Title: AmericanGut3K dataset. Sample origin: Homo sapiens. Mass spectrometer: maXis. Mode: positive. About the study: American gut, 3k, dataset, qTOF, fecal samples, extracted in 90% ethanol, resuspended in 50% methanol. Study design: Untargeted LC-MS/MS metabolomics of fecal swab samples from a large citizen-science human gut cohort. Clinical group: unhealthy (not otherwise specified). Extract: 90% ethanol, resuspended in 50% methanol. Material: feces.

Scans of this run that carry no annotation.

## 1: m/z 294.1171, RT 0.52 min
84.0435 : 11
97.0262 : 9
98.0578 : 10
109.0253 : 5
126.0531 : 51
132.1028 : 19
133.1027 : 10
138.0539 : 100
139.0580 : 17
144.0643 : 42
144.0993 : 7
145.0482 : 5
168.0674 : 21
186.0758 : 38
187.9302 : 6
228.0284 : 6
230.1393 : 15
258.1331 : 18
276.1075 : 63
276.1424 : 54
277.1130 : 7
294.1138 : 8

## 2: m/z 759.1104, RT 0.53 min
121.0638 : 23
122.0680 : 4
138.0900 : 34
139.0946 : 5
455.9893 : 4
540.0008 : 8
558.0179 : 5
622.0300 : 100
623.0342 : 13

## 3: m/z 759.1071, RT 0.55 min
121.0640 : 29
122.0677 : 5
138.0903 : 54
139.0921 : 5
455.9883 : 4
475.9931 : 5
539.9998 : 6
622.0298 : 100
623.0356 : 16
624.0398 : 5

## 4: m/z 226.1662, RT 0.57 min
116.0740 : 4
125.0697 : 11
137.0588 : 4
146.0405 : 7
154.0751 : 10
194.0370 : 5
209.1273 : 100
210.1282 : 18

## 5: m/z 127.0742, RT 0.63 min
81.0681 : 18
84.9549 : 3
85.9665 : 5
109.0665 : 12
127.0746 : 100

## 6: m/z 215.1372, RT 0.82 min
84.0860 : 4
114.0900 : 4
116.0691 : 87
130.0865 : 4
215.1375 : 100

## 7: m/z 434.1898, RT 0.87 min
112.0403 : 10
127.0827 : 7
129.0966 : 8
159.0547 : 8
166.0887 : 7
169.0978 : 34
217.1272 : 7
229.0652 : 8
234.1127 : 10
270.0631 : 15
272.1656 : 11
276.1034 : 8
288.0485 : 8
312.8302 : 9
324.1618 : 8
324.9972 : 8
325.1502 : 8
355.9305 : 8
362.8944 : 8
404.0585 : 9
426.7249 : 9
434.1898 : 100

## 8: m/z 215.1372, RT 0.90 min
116.0688 : 100
117.0743 : 4
194.0064 : 5
215.1370 : 96

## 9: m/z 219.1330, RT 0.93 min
84.9399 : 5
86.0934 : 10
88.1030 : 5
89.0568 : 5
112.1126 : 5
129.1017 : 5
131.8994 : 5
132.1004 : 61
140.0383 : 6
144.0862 : 5
163.0811 : 6
167.0496 : 7
173.1245 : 28
174.1162 : 4
191.0574 : 8
194.9921 : 9
196.9876 : 3
201.1238 : 7
217.1603 : 10
219.1314 : 100

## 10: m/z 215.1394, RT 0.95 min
116.0685 : 100
155.0849 : 4
161.9961 : 5
215.1362 : 84

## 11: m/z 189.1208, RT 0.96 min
75.0545 : 16
106.9455 : 6
114.9439 : 7
119.9438 : 10
125.0057 : 10
130.0832 : 11
131.0499 : 6
132.0997 : 100
133.1031 : 10
143.1169 : 98
147.9769 : 11
153.0848 : 9
162.9644 : 6
164.9401 : 5
167.9810 : 11
168.0531 : 10
173.1281 : 6
179.1163 : 9
189.1214 : 39

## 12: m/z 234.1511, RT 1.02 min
75.0600 : 34
86.0950 : 94
87.1002 : 24
132.1018 : 59
187.1450 : 36
190.1476 : 20
211.9335 : 19
215.1396 : 100
234.1485 : 28

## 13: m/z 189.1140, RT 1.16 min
86.0960 : 50
115.9647 : 7
132.0997 : 100
133.1041 : 5
137.0505 : 6
143.1165 : 71
143.9960 : 4
145.1917 : 4
153.0055 : 6
181.9487 : 6

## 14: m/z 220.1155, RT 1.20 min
90.0516 : 20
91.0573 : 8
132.1046 : 8
133.0331 : 8
137.0600 : 7
184.0970 : 17
201.9798 : 9
202.1072 : 18
203.1064 : 7
209.0054 : 6
213.0990 : 8
218.1086 : 7
220.1184 : 100

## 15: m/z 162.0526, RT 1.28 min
84.9567 : 7
98.9682 : 5
116.0474 : 11
134.0553 : 10
144.0398 : 6
149.9725 : 7
162.0539 : 100

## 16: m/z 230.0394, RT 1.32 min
121.0643 : 23
128.9501 : 14
143.9479 : 16
171.1080 : 17
212.1557 : 14
230.0426 : 100

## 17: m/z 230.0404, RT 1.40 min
116.0689 : 13
118.0845 : 19
127.0358 : 19
159.9619 : 13
161.0105 : 12
209.0258 : 19
211.0540 : 16
215.1278 : 11
230.0391 : 100

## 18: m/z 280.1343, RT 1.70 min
83.0862 : 6
107.0822 : 6
116.0685 : 50
119.0449 : 6
121.0622 : 13
136.0746 : 100
137.0756 : 6
147.0488 : 12
151.1114 : 8
177.9081 : 8
183.0182 : 10
191.0651 : 14
195.1188 : 6
220.0901 : 6
240.0259 : 7
245.0851 : 6
245.2292 : 11
262.1039 : 7
263.1080 : 7
263.2345 : 8
270.1249 : 10
278.1567 : 11

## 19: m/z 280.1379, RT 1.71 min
87.0481 : 7
97.0634 : 10
116.0678 : 62
117.0748 : 7
119.0523 : 7
121.0659 : 17
132.0578 : 6
136.0748 : 100
137.0788 : 10
147.0461 : 8
159.0345 : 6
179.0825 : 7
183.0999 : 7
190.9762 : 11
235.0921 : 9
244.0361 : 5
251.0583 : 10
262.1111 : 6
278.1417 : 6
280.1372 : 6

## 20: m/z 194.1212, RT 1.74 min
87.0418 : 27
89.0609 : 100
102.9471 : 33
116.9663 : 32
129.1048 : 34
133.0838 : 29
135.0458 : 34
163.1122 : 29
164.9794 : 28
167.0025 : 34
175.1167 : 26
177.9903 : 37
179.0744 : 44

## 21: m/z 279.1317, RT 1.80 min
87.0594 : 7
91.0542 : 7
114.0529 : 10
116.0688 : 81
118.0619 : 7
119.0471 : 18
130.0652 : 4
135.0272 : 4
135.9934 : 5
136.0732 : 94
137.0771 : 20
155.0789 : 4
159.0801 : 8
173.1362 : 6
205.0817 : 4
208.9864 : 5
261.1139 : 4
262.1131 : 6
279.1310 : 100

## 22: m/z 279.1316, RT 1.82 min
110.0693 : 4
114.0518 : 7
116.0690 : 100
117.0733 : 5
119.0471 : 7
120.0775 : 4
136.0731 : 95
137.0754 : 11
147.0412 : 4
216.1087 : 5
262.1116 : 5
263.1070 : 6
279.1330 : 71

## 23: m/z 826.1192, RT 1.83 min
118.0639 : 5
177.0512 : 5
188.0366 : 5
188.0690 : 12
205.0936 : 47
206.0987 : 5
227.0271 : 6
302.0998 : 6
303.0085 : 6
319.1118 : 14
408.1591 : 6
419.1013 : 7
438.1338 : 6
475.9801 : 8
478.5728 : 7
539.9947 : 12
558.0121 : 12
621.5633 : 5
622.0263 : 100
623.0272 : 14
644.0244 : 10
679.0612 : 7

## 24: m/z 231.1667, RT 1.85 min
84.0820 : 4
86.0942 : 33
87.0985 : 12
96.0847 : 5
113.9477 : 6
116.0681 : 11
155.1009 : 6
170.0780 : 6
171.0869 : 6
173.0789 : 6
181.0032 : 6
184.1136 : 8
185.1190 : 4
185.1635 : 10
196.1318 : 8
202.8915 : 4
207.0082 : 5
231.1681 : 100

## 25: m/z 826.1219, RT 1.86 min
188.0700 : 16
205.0948 : 23
206.1078 : 5
244.9224 : 5
249.0630 : 6
291.9344 : 5
319.0936 : 6
331.9396 : 4
352.9444 : 5
371.9816 : 7
475.9882 : 10
483.1057 : 5
484.9240 : 5
486.7066 : 6
539.9990 : 8
540.9493 : 5
558.9883 : 6
622.0265 : 100
623.0296 : 13
624.0310 : 11
644.0107 : 7
748.1887 : 5

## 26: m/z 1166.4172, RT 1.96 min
91.9003 : 8
138.0525 : 16
144.0624 : 20
182.0494 : 12
186.0730 : 43
204.0859 : 100
324.9449 : 8
340.1034 : 11
399.1175 : 8
400.1200 : 72
401.1245 : 9
418.1360 : 20
436.1469 : 10
534.1992 : 9
569.1976 : 10
757.4764 : 8
783.2812 : 12
866.0549 : 8
986.3420 : 49
987.3525 : 16
988.3585 : 12
1166.4114 : 17

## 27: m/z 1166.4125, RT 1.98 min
138.0525 : 16
168.0666 : 23
179.0334 : 27
186.0730 : 55
204.0861 : 96
205.0883 : 36
238.0664 : 22
298.0917 : 21
358.1085 : 22
366.1332 : 26
384.1401 : 15
400.1226 : 53
401.1278 : 21
415.2181 : 18
418.1371 : 24
569.2117 : 18
580.1882 : 19
783.2673 : 32
986.3505 : 100
987.3507 : 50
988.3427 : 14
1166.4246 : 18

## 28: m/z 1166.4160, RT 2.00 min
126.0523 : 14
138.0541 : 20
144.0669 : 38
168.0542 : 10
186.0750 : 80
196.0579 : 19
204.0837 : 100
298.0373 : 10
358.1042 : 12
366.1388 : 14
367.1577 : 11
400.1186 : 64
401.2247 : 11
419.1450 : 12
444.1203 : 11
580.1773 : 12
783.2689 : 25
986.3524 : 45
987.3508 : 18
988.3505 : 17
989.4293 : 11
1166.4155 : 22

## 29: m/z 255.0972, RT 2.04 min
89.0587 : 28
120.0799 : 5
133.0847 : 20
177.1132 : 5
239.1472 : 100
240.1512 : 8
255.0934 : 5

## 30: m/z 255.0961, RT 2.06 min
89.0578 : 30
133.0838 : 23
177.1118 : 7
239.1471 : 100

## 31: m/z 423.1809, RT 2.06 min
129.0986 : 6
139.1318 : 8
140.1246 : 6
170.0751 : 6
171.0726 : 6
177.0692 : 8
207.0557 : 6
213.1093 : 6
229.1560 : 11
239.0224 : 6
261.1396 : 6
302.1636 : 8
331.0607 : 6
339.0361 : 6
359.0296 : 8
375.1042 : 6
383.2082 : 8
404.1905 : 7
421.1061 : 22
421.1790 : 6
421.2144 : 10
423.1831 : 100

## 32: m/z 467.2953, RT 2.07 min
84.0791 : 5
116.0670 : 5
117.0758 : 18
131.0054 : 7
158.0999 : 6
212.0588 : 5
229.1517 : 100
229.2289 : 6
230.1527 : 8
231.1677 : 11
232.1699 : 6
239.1459 : 5
253.1200 : 7
297.0551 : 5
297.9799 : 5
346.1604 : 5
368.6935 : 6
411.0513 : 5
426.6620 : 8
437.0973 : 5
449.1746 : 11
465.2174 : 5

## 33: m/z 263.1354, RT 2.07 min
159.0886 : 11
239.0237 : 6
245.0803 : 5
248.8856 : 6
261.1292 : 100
263.1339 : 33

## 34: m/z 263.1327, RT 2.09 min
86.0943 : 5
117.0530 : 5
132.0463 : 7
132.0862 : 6
159.0882 : 10
175.9874 : 4
177.0510 : 8
190.0696 : 7
203.0825 : 5
207.0653 : 5
219.0402 : 7
236.0333 : 4
237.1712 : 8
240.0970 : 6
240.2095 : 5
244.9901 : 6
245.0899 : 27
261.1297 : 100
263.1353 : 35

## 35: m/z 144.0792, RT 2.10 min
81.0653 : 9
83.0848 : 8
115.0528 : 8
127.0930 : 7
134.0594 : 7
142.0662 : 8
144.0784 : 100

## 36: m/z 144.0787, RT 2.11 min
97.0635 : 24
98.0598 : 4
99.0776 : 5
117.0573 : 5
144.0793 : 100

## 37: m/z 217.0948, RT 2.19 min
101.9011 : 4
102.0922 : 5
120.0792 : 5
121.0663 : 7
125.0681 : 3
129.0490 : 3
137.1005 : 4
139.0344 : 5
144.0784 : 83
145.0828 : 3
148.0976 : 3
151.0354 : 5
152.9714 : 5
179.0948 : 3
188.0757 : 6
197.0502 : 6
201.0950 : 5
202.1172 : 3
207.0585 : 3
217.0987 : 100

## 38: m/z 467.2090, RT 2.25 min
143.0211 : 7
170.0757 : 7
179.0070 : 8
179.9876 : 10
187.0166 : 7
208.0223 : 6
213.0214 : 9
237.1087 : 7
276.0891 : 6
301.0872 : 6
305.1523 : 8
323.1538 : 8
323.6953 : 7
333.1633 : 8
377.0605 : 7
388.8524 : 8
392.1263 : 8
427.0541 : 8
433.0681 : 7
465.1418 : 35
465.6900 : 8
467.2138 : 100

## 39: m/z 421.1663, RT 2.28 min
116.0642 : 9
140.0813 : 8
142.0443 : 8
145.0602 : 11
166.0924 : 7
181.0998 : 7
185.1304 : 8
211.0772 : 8
221.9283 : 7
262.9385 : 7
266.1437 : 10
269.1806 : 10
299.0694 : 7
313.2021 : 7
327.1967 : 9
338.1537 : 9
361.1501 : 7
391.0770 : 7
402.0518 : 8
419.1931 : 16
419.2403 : 8
421.1688 : 100

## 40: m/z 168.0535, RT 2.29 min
79.0191 : 8
84.9571 : 13
89.0598 : 17
102.9703 : 7
114.9668 : 9
122.0567 : 9
125.9842 : 8
131.0018 : 8
133.0141 : 9
136.0439 : 12
139.0534 : 20
142.0384 : 13
146.0414 : 9
150.1012 : 12
168.0531 : 100

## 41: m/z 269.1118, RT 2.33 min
110.0702 : 5
130.0863 : 15
134.0947 : 65
144.0793 : 7
161.1049 : 39
178.0847 : 87
179.1167 : 18
180.1004 : 6
180.1183 : 8
184.1747 : 6
195.1122 : 5
197.1296 : 19
205.0190 : 5
205.0941 : 82
206.0582 : 6
206.1000 : 14
223.1078 : 44
224.1125 : 11
225.1249 : 20
226.0476 : 6
226.1309 : 6
269.1152 : 100

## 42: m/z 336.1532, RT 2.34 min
89.0585 : 13
99.0881 : 9
120.0822 : 13
136.9947 : 12
142.0887 : 8
166.0883 : 8
168.0801 : 7
169.0640 : 8
177.1069 : 8
209.1403 : 7
215.1344 : 7
217.1392 : 10
247.0778 : 9
265.0927 : 8
293.0520 : 9
302.1060 : 7
314.1193 : 8
317.1132 : 9
317.1387 : 8
322.1704 : 7
334.1229 : 14
336.1488 : 100

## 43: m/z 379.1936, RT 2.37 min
98.0197 : 4
156.0773 : 5
160.9918 : 5
167.0456 : 5
167.1083 : 5
179.0324 : 4
180.0522 : 4
188.0750 : 5
195.0437 : 8
205.0953 : 4
228.1213 : 5
228.2060 : 7
230.1506 : 5
230.9899 : 4
235.2325 : 6
237.1228 : 5
248.1420 : 5
265.0928 : 4
318.7066 : 7
359.2160 : 10
377.1436 : 8
379.1941 : 100

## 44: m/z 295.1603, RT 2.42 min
86.0934 : 11
91.0529 : 31
104.0689 : 8
119.0563 : 8
121.0606 : 13
136.0744 : 100
137.0616 : 10
147.1115 : 10
166.0819 : 6
192.9381 : 8
195.0748 : 10
198.9735 : 7
210.0006 : 7
223.0005 : 7
236.1378 : 7
250.1685 : 6
252.0257 : 6
257.1982 : 8
259.2089 : 10
288.1774 : 8
293.1964 : 8
295.1627 : 65

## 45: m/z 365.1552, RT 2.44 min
99.0441 : 4
216.1410 : 4
363.1146 : 4
363.1592 : 73
365.1561 : 100

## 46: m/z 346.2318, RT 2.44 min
89.0585 : 46
133.0845 : 49
134.0873 : 5
177.1105 : 15
221.1364 : 5
239.1481 : 4
327.2008 : 100
328.2040 : 31
329.2059 : 6
344.2262 : 7

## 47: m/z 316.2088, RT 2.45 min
86.0949 : 10
102.0896 : 61
114.0867 : 9
116.0671 : 11
117.0723 : 10
126.0884 : 10
130.1041 : 10
144.0422 : 43
158.0897 : 13
159.1124 : 18
173.1220 : 23
174.8779 : 11
175.1190 : 22
187.1078 : 15
197.1267 : 9
201.1296 : 11
203.1368 : 9
248.0945 : 11
276.8945 : 9
277.1581 : 12
314.1876 : 17
316.2120 : 100

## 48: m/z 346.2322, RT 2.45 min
89.0585 : 29
133.0845 : 33
177.1109 : 16
327.1997 : 100
328.2040 : 24
329.2049 : 4
344.2265 : 7

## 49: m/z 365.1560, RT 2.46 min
305.1530 : 14
363.1609 : 100
365.1571 : 33

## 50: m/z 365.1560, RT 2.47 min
305.1552 : 11
363.1614 : 100
365.1561 : 15

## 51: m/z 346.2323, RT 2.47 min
89.0590 : 36
133.0842 : 36
177.1115 : 16
221.1357 : 5
327.1999 : 100
328.2046 : 30
329.2078 : 6
344.2300 : 8

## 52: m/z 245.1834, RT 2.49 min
86.0948 : 100
87.0980 : 11
213.1315 : 4
227.1680 : 4
245.1849 : 54

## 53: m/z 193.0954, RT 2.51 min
86.0978 : 2
116.0736 : 2
117.0857 : 3
118.0543 : 1
131.0610 : 2
132.0696 : 1
133.0746 : 1
146.0585 : 2
147.0898 : 22
148.0978 : 5
149.0997 : 2
164.9879 : 2
165.1174 : 2
169.0575 : 2
175.0762 : 1
175.1465 : 1
193.0955 : 100

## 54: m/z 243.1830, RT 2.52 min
86.0949 : 100
102.0751 : 8
102.0919 : 30
102.9564 : 14
123.0728 : 16
128.1082 : 8
132.1005 : 16
139.0414 : 10
163.1093 : 8
197.1279 : 6
198.1307 : 8
221.0725 : 9
226.1264 : 11
243.1805 : 47

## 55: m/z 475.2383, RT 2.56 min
86.0960 : 18
110.0748 : 10
113.0954 : 10
121.0885 : 14
146.0594 : 10
160.0800 : 10
173.1226 : 9
214.1193 : 15
229.1199 : 17
247.1223 : 32
247.1501 : 10
248.1282 : 10
249.9543 : 11
271.1126 : 10
314.1793 : 9
361.1926 : 24
362.1498 : 20
398.1501 : 11
410.0817 : 12
458.2600 : 10
462.2605 : 11
475.2369 : 100

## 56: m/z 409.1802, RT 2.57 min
129.1030 : 8
178.0461 : 5
182.0712 : 7
188.0664 : 7
213.0668 : 5
230.1390 : 5
233.0622 : 5
241.0690 : 6
250.1099 : 7
254.1478 : 5
257.0286 : 5
262.1556 : 6
263.1530 : 8
269.1937 : 7
293.1586 : 6
330.2020 : 5
363.1613 : 7
371.2121 : 8
373.2244 : 8
391.1962 : 8
407.1884 : 100
409.1821 : 99

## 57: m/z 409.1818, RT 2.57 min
134.0423 : 2
183.0676 : 3
192.0155 : 2
244.0886 : 2
337.0926 : 2
392.1699 : 2
407.1880 : 43
409.1825 : 100

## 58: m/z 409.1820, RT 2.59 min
349.1832 : 8
407.1882 : 100
409.1844 : 48

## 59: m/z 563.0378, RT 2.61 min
291.0811 : 10
293.0128 : 100
293.1028 : 10
294.0159 : 16
295.0063 : 11
481.2657 : 5

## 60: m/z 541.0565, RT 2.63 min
156.0102 : 51
271.0306 : 100
272.0310 : 15
273.0319 : 10

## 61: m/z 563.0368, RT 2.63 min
271.0306 : 6
293.0132 : 100
294.0140 : 18
295.0084 : 12
481.2552 : 8

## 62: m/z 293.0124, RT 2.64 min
84.0437 : 6
84.0795 : 7
129.1012 : 7
130.0678 : 13
130.1009 : 9
131.9987 : 6
137.0482 : 8
137.0634 : 7
145.0493 : 7
149.0958 : 6
150.0880 : 7
171.1267 : 6
192.9248 : 7
202.1055 : 7
205.0123 : 7
217.0428 : 7
231.9574 : 7
241.9479 : 8
251.0250 : 8
289.9969 : 8
291.1666 : 10
293.0100 : 100

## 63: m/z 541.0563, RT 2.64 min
156.0105 : 56
271.0305 : 100
272.0355 : 11
273.0258 : 16
